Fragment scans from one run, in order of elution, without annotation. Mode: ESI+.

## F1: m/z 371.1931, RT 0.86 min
m/e & intensity \\
84.0794 & 4 \\
98.0599 & 4 \\
101.0618 & 4 \\
116.0714 & 3 \\
130.0862 & 4 \\
140.0690 & 4 \\
143.0829 & 3 \\
146.0902 & 5 \\
168.0824 & 4 \\
180.1039 & 6 \\
183.1113 & 3 \\
198.1071 & 4 \\
200.1059 & 23 \\
201.1107 & 5 \\
227.0846 & 8 \\
242.1141 & 14 \\
250.1181 & 5 \\
268.1316 & 6 \\
280.1650 & 3 \\
310.1613 & 4 \\
311.1682 & 5 \\
353.1789 & 4 \\
369.1659 & 4 \\
371.1925 & 100 \\

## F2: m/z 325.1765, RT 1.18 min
m/e & intensity \\
83.0553 & 3 \\
101.0595 & 7 \\
107.0605 & 4 \\
110.0651 & 4 \\
125.0709 & 61 \\
126.0735 & 3 \\
144.0843 & 4 \\
146.0958 & 2 \\
164.0724 & 4 \\
164.1059 & 3 \\
165.1032 & 5 \\
181.0992 & 2 \\
183.1142 & 4 \\
202.1162 & 3 \\
207.1149 & 4 \\
210.1139 & 10 \\
225.0801 & 2 \\
225.1237 & 100 \\
226.1286 & 10 \\
283.1758 & 3 \\
323.1675 & 4 \\
325.1754 & 57 \\

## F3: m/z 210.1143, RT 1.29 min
m/e & intensity \\
84.9601 & 3 \\
96.0455 & 5 \\
116.0505 & 23 \\
134.0592 & 11 \\
144.0445 & 40 \\
145.0479 & 7 \\
147.0903 & 5 \\
162.0559 & 100 \\
163.0594 & 11 \\
164.0585 & 3 \\
166.0846 & 3 \\

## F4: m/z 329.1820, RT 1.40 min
m/e & intensity \\
70.0667 & 2 \\
74.0600 & 3 \\
99.0533 & 2 \\
101.0640 & 2 \\
144.0456 & 3 \\
148.0408 & 3 \\
162.0555 & 43 \\
163.0554 & 6 \\
166.0961 & 3 \\
171.1154 & 2 \\
174.0228 & 3 \\
179.0927 & 4 \\
183.1123 & 3 \\
184.0081 & 2 \\
194.0937 & 5 \\
200.0032 & 3 \\
201.1231 & 4 \\
202.0177 & 8 \\
206.0078 & 2 \\
208.0624 & 7 \\
210.1111 & 7 \\
211.1144 & 2 \\
220.0306 & 2 \\
229.1261 & 2 \\
236.0230 & 2 \\
238.0414 & 4 \\
243.1502 & 2 \\
246.0081 & 15 \\
264.0179 & 19 \\
265.1676 & 4 \\
282.0284 & 6 \\
283.1790 & 4 \\
311.1720 & 4 \\
327.1589 & 2 \\
327.1954 & 4 \\
329.1823 & 100 \\

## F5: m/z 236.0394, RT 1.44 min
m/e & intensity \\
110.0640 & 5 \\
116.0502 & 11 \\
134.0611 & 6 \\
135.0583 & 7 \\
144.0440 & 8 \\
145.0519 & 6 \\
146.0610 & 7 \\
149.0559 & 6 \\
162.0554 & 100 \\
163.0567 & 6 \\
174.0243 & 11 \\
190.0202 & 5 \\
191.0517 & 5 \\
202.0197 & 5 \\
218.0112 & 5 \\
220.0304 & 18 \\

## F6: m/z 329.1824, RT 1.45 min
m/e & intensity \\
98.0596 & 2 \\
100.0759 & 2 \\
124.0760 & 2 \\
144.0440 & 4 \\
162.0554 & 45 \\
163.0598 & 6 \\
174.0245 & 3 \\
180.1019 & 2 \\
182.0910 & 4 \\
184.0049 & 3 \\
184.1022 & 2 \\
185.0893 & 2 \\
194.0918 & 3 \\
197.1033 & 3 \\
200.0021 & 6 \\
201.0041 & 2 \\
202.0187 & 11 \\
206.0128 & 3 \\
208.0595 & 4 \\
212.1057 & 2 \\
218.0123 & 4 \\
220.0296 & 3 \\
228.1204 & 2 \\
229.1290 & 3 \\
229.1544 & 2 \\
236.0274 & 4 \\
238.0410 & 3 \\
243.1488 & 2 \\
246.0092 & 19 \\
264.0156 & 14 \\
282.0302 & 6 \\
311.1786 & 3 \\
327.1084 & 2 \\
327.1492 & 2 \\
327.1885 & 4 \\
329.1813 & 100 \\

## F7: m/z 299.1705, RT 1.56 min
m/e & intensity \\
84.0454 & 7 \\
101.0617 & 6 \\
110.0983 & 8 \\
116.0724 & 6 \\
154.0997 & 8 \\
171.1133 & 10 \\
199.1242 & 8 \\
226.0447 & 12 \\
238.1615 & 8 \\
270.0311 & 8 \\
279.1362 & 5 \\
297.1838 & 6 \\
299.1711 & 100 \\

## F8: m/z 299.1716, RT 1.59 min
m/e & intensity \\
87.0441 & 5 \\
110.0976 & 7 \\
151.0857 & 4 \\
154.0979 & 6 \\
164.0825 & 11 \\
171.1152 & 6 \\
182.0938 & 3 \\
199.1222 & 7 \\
200.1211 & 6 \\
213.1355 & 6 \\
227.1173 & 4 \\
257.1539 & 4 \\
299.1725 & 100 \\

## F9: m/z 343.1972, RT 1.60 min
m/e & intensity \\
146.0932 & 6 \\
167.0832 & 5 \\
178.0952 & 7 \\
197.1042 & 6 \\
198.1113 & 6 \\
224.0888 & 7 \\
240.1379 & 5 \\
285.1439 & 7 \\
341.1776 & 13 \\
343.1970 & 100 \\

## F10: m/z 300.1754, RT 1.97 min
m/e & intensity \\
87.0438 & 16 \\
124.0745 & 18 \\
130.0649 & 12 \\
136.0826 & 14 \\
153.1029 & 12 \\
154.0952 & 15 \\
164.0826 & 27 \\
180.0930 & 13 \\
181.1094 & 11 \\
182.0963 & 13 \\
199.1225 & 14 \\
201.1035 & 29 \\
213.1299 & 14 \\
281.1624 & 22 \\
298.2022 & 14 \\
300.1759 & 100 \\

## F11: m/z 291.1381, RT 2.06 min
m/e & intensity \\
86.0984 & 7 \\
95.0626 & 9 \\
101.0574 & 21 \\
128.0513 & 8 \\
133.0768 & 22 \\
146.0661 & 12 \\
156.0514 & 15 \\
171.0965 & 7 \\
174.0583 & 8 \\
195.1137 & 100 \\
273.1237 & 12 \\

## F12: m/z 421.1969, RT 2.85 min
m/e & intensity \\
86.0983 & 4 \\
128.0747 & 3 \\
129.1003 & 5 \\
130.0859 & 4 \\
136.0704 & 4 \\
140.0709 & 3 \\
141.0686 & 4 \\
158.0906 & 3 \\
166.0855 & 5 \\
173.0653 & 3 \\
180.1043 & 3 \\
197.0890 & 3 \\
204.0674 & 3 \\
214.0953 & 3 \\
227.0809 & 3 \\
233.0923 & 4 \\
244.1000 & 3 \\
259.1028 & 3 \\
263.1150 & 3 \\
273.1211 & 17 \\
274.1300 & 4 \\
275.1375 & 4 \\
276.1373 & 6 \\
291.1289 & 4 \\
303.1273 & 3 \\
319.1270 & 3 \\
323.1626 & 4 \\
357.1842 & 3 \\
363.1594 & 3 \\
375.1945 & 22 \\
376.1976 & 5 \\
403.1895 & 4 \\
405.2034 & 4 \\
418.1888 & 4 \\
419.1872 & 8 \\
421.1971 & 100 \\

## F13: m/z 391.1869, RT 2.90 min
m/e & intensity \\
101.0594 & 1 \\
173.0700 & 4 \\
227.1147 & 1 \\
245.1299 & 4 \\
255.1134 & 1 \\
273.1239 & 49 \\
274.1266 & 10 \\
291.1339 & 15 \\
292.1366 & 2 \\
391.1862 & 100 \\

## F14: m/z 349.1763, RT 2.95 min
m/e & intensity \\
86.0983 & 2 \\
101.0610 & 5 \\
110.0714 & 3 \\
120.0806 & 4 \\
123.0808 & 2 \\
129.1017 & 3 \\
134.0949 & 2 \\
136.0127 & 2 \\
146.1016 & 2 \\
147.1149 & 2 \\
149.0712 & 12 \\
157.0996 & 2 \\
161.0712 & 3 \\
162.0799 & 2 \\
162.1004 & 2 \\
180.1054 & 3 \\
187.0992 & 2 \\
188.1488 & 4 \\
198.0255 & 2 \\
203.1184 & 2 \\
205.1342 & 3 \\
231.1131 & 4 \\
233.1284 & 2 \\
235.1419 & 2 \\
241.1018 & 3 \\
249.1237 & 78 \\
250.1265 & 8 \\
267.1231 & 2 \\
269.1078 & 2 \\
287.1113 & 2 \\
290.1410 & 2 \\
303.1700 & 2 \\
313.1626 & 2 \\
331.1682 & 5 \\
347.1670 & 3 \\
349.1755 & 100 \\

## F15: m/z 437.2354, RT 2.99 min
m/e & intensity \\
84.0799 & 5 \\
110.0701 & 5 \\
116.0692 & 6 \\
120.0803 & 19 \\
129.1010 & 10 \\
155.0724 & 5 \\
164.0720 & 7 \\
166.0843 & 8 \\
175.0735 & 5 \\
180.1033 & 8 \\
183.0658 & 7 \\
193.0825 & 6 \\
194.0861 & 6 \\
218.1146 & 6 \\
221.1257 & 13 \\
223.1186 & 5 \\
228.1046 & 9 \\
231.0765 & 5 \\
232.0965 & 5 \\
243.1417 & 6 \\
251.1248 & 7 \\
253.1357 & 5 \\
259.1440 & 5 \\
262.0852 & 5 \\
269.1284 & 5 \\
290.1635 & 5 \\
293.1509 & 5 \\
311.1933 & 5 \\
312.1508 & 6 \\
389.2086 & 7 \\
403.0893 & 6 \\
417.1706 & 5 \\
419.1713 & 8 \\
434.2260 & 10 \\
435.2108 & 20 \\
437.2360 & 100 \\

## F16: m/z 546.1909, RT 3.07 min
m/e & intensity \\
126.0915 & 6 \\
385.0856 & 11 \\
386.0788 & 3 \\
403.0966 & 100 \\
404.0988 & 25 \\
405.0991 & 8 \\
546.1910 & 3 \\

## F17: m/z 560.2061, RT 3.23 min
m/e & intensity \\
126.0914 & 4 \\
385.0857 & 12 \\
403.0958 & 100 \\
404.0995 & 20 \\
405.0956 & 7 \\
560.2075 & 2 \\

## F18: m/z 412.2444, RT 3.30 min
m/e & intensity \\
86.0972 & 1 \\
101.0594 & 1 \\
134.0969 & 1 \\
149.1083 & 1 \\
168.1026 & 1 \\
177.1029 & 1 \\
180.1007 & 1 \\
182.1169 & 1 \\
195.1127 & 1 \\
197.1291 & 1 \\
217.1329 & 1 \\
222.1389 & 1 \\
235.1422 & 1 \\
238.1553 & 1 \\
249.1600 & 1 \\
259.1455 & 1 \\
277.1547 & 3 \\
278.1564 & 1 \\
295.1658 & 13 \\
296.1696 & 4 \\
312.1903 & 1 \\
412.2442 & 100 \\

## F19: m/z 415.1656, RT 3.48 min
m/e & intensity \\
83.0866 & 6 \\
110.0701 & 6 \\
126.0914 & 14 \\
148.1147 & 7 \\
153.0238 & 7 \\
166.0849 & 6 \\
167.0891 & 6 \\
171.0341 & 12 \\
180.1004 & 21 \\
189.0440 & 15 \\
207.0524 & 9 \\
209.0468 & 22 \\
210.0527 & 7 \\
215.1246 & 7 \\
227.0610 & 100 \\
228.0604 & 15 \\
233.0707 & 12 \\
240.1159 & 6 \\
245.0708 & 81 \\
251.0786 & 7 \\
263.0815 & 28 \\
271.1157 & 8 \\
277.0954 & 10 \\
294.1573 & 8 \\
298.1581 & 6 \\
315.1441 & 8 \\
316.1558 & 7 \\
368.1642 & 9 \\
382.1865 & 26 \\
382.6906 & 6 \\
383.1650 & 7 \\
390.1726 & 7 \\
394.2232 & 6 \\
412.2518 & 11 \\
413.2076 & 11 \\
413.2505 & 16 \\

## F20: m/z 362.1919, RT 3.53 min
m/e & intensity \\
89.0586 & 20 \\
91.0526 & 15 \\
98.0999 & 15 \\
101.0607 & 17 \\
120.0823 & 16 \\
123.0766 & 15 \\
126.0931 & 24 \\
130.0872 & 16 \\
133.0638 & 17 \\
134.0975 & 19 \\
168.1029 & 18 \\
174.1010 & 20 \\
180.1032 & 59 \\
184.0431 & 21 \\
211.0713 & 25 \\
249.1168 & 17 \\
273.1212 & 15 \\
302.1534 & 18 \\
327.1361 & 18 \\
342.1729 & 16 \\
359.6844 & 19 \\
360.2014 & 22 \\
362.1880 & 100 \\

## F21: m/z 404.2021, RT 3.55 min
m/e & intensity \\
89.0601 & 3 \\
99.0450 & 2 \\
111.0436 & 3 \\
120.0806 & 3 \\
126.0907 & 4 \\
136.0782 & 2 \\
145.0188 & 3 \\
159.1160 & 2 \\
161.0646 & 2 \\
166.0874 & 4 \\
177.1104 & 2 \\
180.1045 & 6 \\
183.0790 & 2 \\
189.0451 & 3 \\
206.1204 & 2 \\
217.1089 & 2 \\
233.0720 & 2 \\
243.1476 & 4 \\
253.1499 & 2 \\
303.1422 & 2 \\
305.1552 & 6 \\
331.1794 & 3 \\
347.1687 & 5 \\
348.1684 & 2 \\
349.1843 & 5 \\
375.1964 & 3 \\
391.1926 & 5 \\
393.2094 & 3 \\
401.1942 & 3 \\
401.6939 & 4 \\
402.2162 & 2 \\
404.2021 & 100 \\

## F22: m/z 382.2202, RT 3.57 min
m/e & intensity \\
84.0820 & 2 \\
89.0604 & 10 \\
111.0439 & 4 \\
113.0697 & 2 \\
120.0792 & 3 \\
122.0970 & 3 \\
126.0914 & 3 \\
133.0873 & 6 \\
136.0766 & 3 \\
146.0605 & 2 \\
149.0779 & 2 \\
151.0973 & 3 \\
152.0717 & 3 \\
160.0773 & 3 \\
166.0836 & 2 \\
168.1015 & 3 \\
177.1102 & 5 \\
180.0649 & 3 \\
180.1021 & 22 \\
181.1018 & 3 \\
183.0820 & 2 \\
189.0453 & 6 \\
196.0798 & 4 \\
233.0767 & 6 \\
244.1682 & 2 \\
260.1274 & 2 \\
267.1010 & 3 \\
277.0907 & 3 \\
283.1216 & 2 \\
283.1687 & 2 \\
287.1468 & 3 \\
318.2056 & 4 \\
334.2338 & 4 \\
336.2191 & 3 \\
380.2432 & 100 \\
382.2170 & 6 \\

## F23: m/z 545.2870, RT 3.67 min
m/e & intensity \\
87.0449 & 1 \\
89.0601 & 3 \\
133.0854 & 4 \\
166.0876 & 1 \\
168.1019 & 2 \\
178.0996 & 1 \\
180.1023 & 10 \\
181.1047 & 1 \\
182.0847 & 1 \\
196.1082 & 15 \\
197.1089 & 1 \\
199.0956 & 2 \\
206.1164 & 2 \\
217.1031 & 3 \\
233.0658 & 1 \\
238.1191 & 3 \\
243.1289 & 1 \\
244.1314 & 5 \\
254.1151 & 1 \\
256.1299 & 39 \\
257.1350 & 4 \\
261.1292 & 2 \\
287.1496 & 1 \\
301.1522 & 1 \\
305.1579 & 2 \\
349.1819 & 3 \\
393.2086 & 2 \\
394.2249 & 1 \\
417.2061 & 1 \\
481.2620 & 1 \\
542.2810 & 11 \\
542.7816 & 9 \\
543.2318 & 1 \\
543.2812 & 5 \\
543.7853 & 2 \\
545.2850 & 100 \\

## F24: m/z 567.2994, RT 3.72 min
m/e & intensity \\
87.0458 & 1 \\
89.0599 & 4 \\
111.0454 & 2 \\
133.0852 & 4 \\
134.0906 & 1 \\
137.0593 & 2 \\
155.0703 & 1 \\
166.0896 & 1 \\
168.1018 & 1 \\
176.0389 & 1 \\
177.1109 & 1 \\
180.1021 & 7 \\
195.1217 & 1 \\
196.0935 & 1 \\
199.0954 & 1 \\
217.1061 & 2 \\
243.1231 & 1 \\
261.1313 & 2 \\
262.0837 & 2 \\
276.0929 & 2 \\
287.1455 & 1 \\
303.1794 & 1 \\
305.1582 & 2 \\
306.1581 & 1 \\
349.1852 & 2 \\
389.1733 & 1 \\
393.2100 & 3 \\
437.2360 & 2 \\
481.2678 & 1 \\
542.2770 & 1 \\
564.2904 & 10 \\
564.7924 & 7 \\
565.2924 & 5 \\
565.3578 & 2 \\
565.7948 & 1 \\
567.2984 & 100 \\

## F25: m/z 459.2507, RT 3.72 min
m/e & intensity \\
87.0442 & 3 \\
89.0607 & 4 \\
120.0811 & 3 \\
126.0913 & 4 \\
133.0880 & 3 \\
139.0495 & 3 \\
157.0609 & 7 \\
166.0869 & 4 \\
168.0704 & 3 \\
168.1039 & 3 \\
180.1023 & 100 \\
181.1062 & 9 \\
331.1685 & 6 \\
332.1664 & 2 \\
336.1580 & 4 \\
349.1808 & 3 \\
370.2758 & 5 \\
371.2823 & 5 \\
375.2003 & 2 \\
391.1864 & 4 \\
393.2096 & 4 \\
396.2910 & 8 \\
397.2920 & 3 \\
412.2882 & 2 \\
414.3017 & 56 \\
415.3060 & 14 \\
416.3068 & 3 \\
435.2209 & 4 \\
437.2353 & 3 \\
456.2295 & 2 \\

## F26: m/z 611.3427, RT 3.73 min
m/e & intensity \\
142.0864 & 3 \\
166.0872 & 4 \\
180.1021 & 5 \\
343.1657 & 3 \\
344.1744 & 7 \\
345.1816 & 48 \\
346.1850 & 12 \\
468.2507 & 3 \\
470.2661 & 68 \\
471.2690 & 19 \\
472.2717 & 4 \\
486.2606 & 46 \\
487.2634 & 15 \\
488.2679 & 2 \\
593.3297 & 1 \\
608.3149 & 3 \\
608.8168 & 3 \\
609.3224 & 6 \\
611.3387 & 100 \\

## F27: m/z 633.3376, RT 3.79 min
m/e & intensity \\
343.1661 & 37 \\
344.1737 & 100 \\
345.1766 & 12 \\
468.2492 & 3 \\
469.2572 & 20 \\
470.2615 & 4 \\
512.2392 & 15 \\
513.2419 & 3 \\
633.3379 & 6 \\

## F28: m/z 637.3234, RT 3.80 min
m/e & intensity \\
343.1660 & 36 \\
344.1735 & 100 \\
345.1768 & 22 \\
346.1797 & 3 \\
468.2502 & 2 \\
469.2576 & 16 \\
470.2609 & 6 \\
512.2391 & 12 \\
513.2426 & 4 \\
637.3222 & 35 \\

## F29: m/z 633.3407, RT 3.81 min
m/e & intensity \\
89.0602 & 3 \\
133.0861 & 3 \\
180.1028 & 2 \\
299.1751 & 5 \\
343.1660 & 31 \\
344.1738 & 80 \\
345.1766 & 10 \\
393.2104 & 2 \\
468.2488 & 2 \\
469.2578 & 15 \\
470.2614 & 3 \\
510.2238 & 5 \\
512.2404 & 10 \\
513.2449 & 2 \\
630.3297 & 11 \\
630.8311 & 6 \\
631.3342 & 4 \\
633.3380 & 100 \\

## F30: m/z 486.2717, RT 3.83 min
m/e & intensity \\
178.0967 & 4 \\
180.1023 & 2 \\
182.0929 & 4 \\
196.1086 & 10 \\
343.1770 & 9 \\
359.1953 & 3 \\
361.1877 & 100 \\
362.1910 & 22 \\
363.1970 & 3 \\
486.2710 & 27 \\

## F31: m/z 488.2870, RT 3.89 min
m/e & intensity \\
110.0713 & 5 \\
168.1017 & 3 \\
178.0980 & 26 \\
179.1004 & 2 \\
180.1024 & 4 \\
184.1078 & 5 \\
196.1085 & 100 \\
197.1112 & 12 \\
345.1449 & 5 \\
367.1610 & 2 \\
488.2863 & 17 \\

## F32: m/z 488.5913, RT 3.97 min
m/e & intensity \\
83.0862 & 2 \\
87.0451 & 3 \\
89.0600 & 4 \\
120.0813 & 4 \\
126.0922 & 5 \\
168.1031 & 4 \\
180.1021 & 27 \\
194.1174 & 3 \\
196.1097 & 11 \\
206.1173 & 3 \\
227.1201 & 2 \\
273.1237 & 6 \\
274.1287 & 3 \\
285.1230 & 5 \\
287.1405 & 4 \\
306.1602 & 3 \\
327.1351 & 3 \\
331.1238 & 5 \\
332.1342 & 4 \\
333.1464 & 7 \\
345.1003 & 2 \\
345.1451 & 100 \\
346.1490 & 22 \\
347.1583 & 7 \\
349.1825 & 2 \\
393.2093 & 6 \\
410.2108 & 5 \\
437.2376 & 4 \\
470.2323 & 4 \\
471.2296 & 4 \\
474.3610 & 4 \\
481.2634 & 8 \\
486.3138 & 4 \\
486.5841 & 5 \\
486.9186 & 3 \\
488.5904 & 19 \\

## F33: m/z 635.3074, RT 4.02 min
m/e & intensity \\
180.1019 & 10 \\
343.1298 & 22 \\
344.1315 & 6 \\
344.1747 & 3 \\
345.1409 & 3 \\
464.2188 & 2 \\
492.2116 & 2 \\
510.2235 & 100 \\
511.2274 & 31 \\
512.2325 & 5 \\
513.2291 & 2 \\
635.3074 & 35 \\

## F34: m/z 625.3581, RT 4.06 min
m/e & intensity \\
180.1021 & 5 \\
301.1555 & 6 \\
329.1503 & 3 \\
343.1657 & 8 \\
344.1736 & 18 \\
345.1767 & 4 \\
393.9710 & 3 \\
466.2357 & 4 \\
467.2412 & 2 \\
468.2493 & 48 \\
469.2533 & 17 \\
470.2559 & 4 \\
475.9932 & 3 \\
477.9898 & 6 \\
540.0059 & 14 \\
541.0100 & 2 \\
558.0168 & 5 \\
593.3328 & 38 \\
594.3346 & 15 \\
595.3373 & 4 \\
622.0291 & 100 \\
623.0309 & 27 \\

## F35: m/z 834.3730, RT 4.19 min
m/e & intensity \\
180.1024 & 100 \\
181.1057 & 11 \\
305.1862 & 12 \\
306.1888 & 3 \\
530.1955 & 20 \\
531.1980 & 6 \\

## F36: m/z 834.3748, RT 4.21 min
m/e & intensity \\
180.1023 & 100 \\
181.1057 & 11 \\
305.1864 & 11 \\
306.1895 & 2 \\
530.1958 & 20 \\
531.1984 & 6 \\

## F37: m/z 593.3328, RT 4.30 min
m/e & intensity \\
126.0914 & 9 \\
150.0924 & 3 \\
168.1032 & 3 \\
180.1020 & 28 \\
181.1050 & 3 \\
285.1626 & 6 \\
291.1725 & 3 \\
293.1902 & 3 \\
299.1343 & 7 \\
299.1756 & 37 \\
300.1821 & 100 \\
301.1165 & 5 \\
301.1866 & 18 \\
303.1710 & 6 \\
329.1789 & 3 \\
343.1744 & 5 \\
344.1739 & 5 \\
345.1798 & 21 \\
346.1890 & 3 \\
410.2502 & 4 \\
424.1880 & 3 \\
424.2552 & 5 \\
425.2669 & 19 \\
426.2685 & 9 \\
449.1991 & 3 \\
466.2368 & 18 \\
467.2376 & 6 \\
468.2462 & 16 \\
469.2552 & 10 \\
470.2024 & 3 \\
470.2654 & 43 \\
471.2704 & 10 \\
590.2977 & 7 \\
591.2411 & 5 \\
591.3159 & 45 \\
593.3292 & 52 \\

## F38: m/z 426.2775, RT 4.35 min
m/e & intensity \\
119.0876 & 2 \\
121.1003 & 2 \\
145.1023 & 3 \\
147.1175 & 3 \\
166.0873 & 2 \\
168.1000 & 3 \\
175.1121 & 2 \\
180.1015 & 6 \\
185.1330 & 2 \\
199.1117 & 2 \\
212.1373 & 2 \\
225.1391 & 9 \\
227.1562 & 4 \\
241.1721 & 3 \\
243.1349 & 2 \\
256.1173 & 3 \\
284.1468 & 3 \\
285.1610 & 22 \\
286.1634 & 5 \\
299.1767 & 17 \\
300.1834 & 100 \\
301.1529 & 4 \\
301.1864 & 25 \\
302.1550 & 2 \\
302.1906 & 2 \\
311.1178 & 3 \\
329.1310 & 2 \\
424.2611 & 6 \\

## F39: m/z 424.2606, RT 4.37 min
m/e & intensity \\
168.1055 & 3 \\
180.1034 & 2 \\
212.1327 & 3 \\
225.1404 & 7 \\
226.1438 & 2 \\
227.1560 & 4 \\
241.1701 & 4 \\
256.1219 & 2 \\
285.1602 & 21 \\
286.1630 & 4 \\
293.1081 & 2 \\
299.1762 & 19 \\
300.1833 & 100 \\
301.1879 & 23 \\
302.1895 & 4 \\
311.1163 & 3 \\
329.1312 & 3 \\
371.2545 & 2 \\
424.2664 & 9 \\

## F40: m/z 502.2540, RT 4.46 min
m/e & intensity \\
83.0862 & 3 \\
93.0690 & 3 \\
119.0864 & 2 \\
126.0929 & 4 \\
131.0856 & 3 \\
133.0855 & 2 \\
133.1027 & 3 \\
135.0774 & 3 \\
135.1175 & 4 \\
147.1183 & 3 \\
149.0959 & 3 \\
159.1184 & 2 \\
161.1307 & 2 \\
164.0748 & 3 \\
168.1064 & 3 \\
169.1061 & 3 \\
175.0856 & 2 \\
180.1016 & 18 \\
205.1281 & 3 \\
213.1638 & 3 \\
239.1647 & 3 \\
275.2023 & 3 \\
317.1523 & 4 \\
327.1350 & 3 \\
345.1452 & 100 \\
346.1488 & 22 \\
347.1490 & 5 \\
357.1530 & 4 \\
410.2146 & 4 \\
441.2975 & 2 \\
467.2138 & 3 \\
485.2578 & 3 \\
485.2853 & 3 \\
499.2839 & 4 \\
500.3367 & 6 \\
502.2491 & 3 \\

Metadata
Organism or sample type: Homo sapiens
Instrument: maXis
Preparation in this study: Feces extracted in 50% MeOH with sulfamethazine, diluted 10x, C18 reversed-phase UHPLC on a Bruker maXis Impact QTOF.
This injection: treatment: no buffer; clinical group: HIV infection with opioid and methamphetamine addiction; method: C18 RP-UHPLC, Bruker maXis Impact; extract: 50% methanol; material: feces
Project: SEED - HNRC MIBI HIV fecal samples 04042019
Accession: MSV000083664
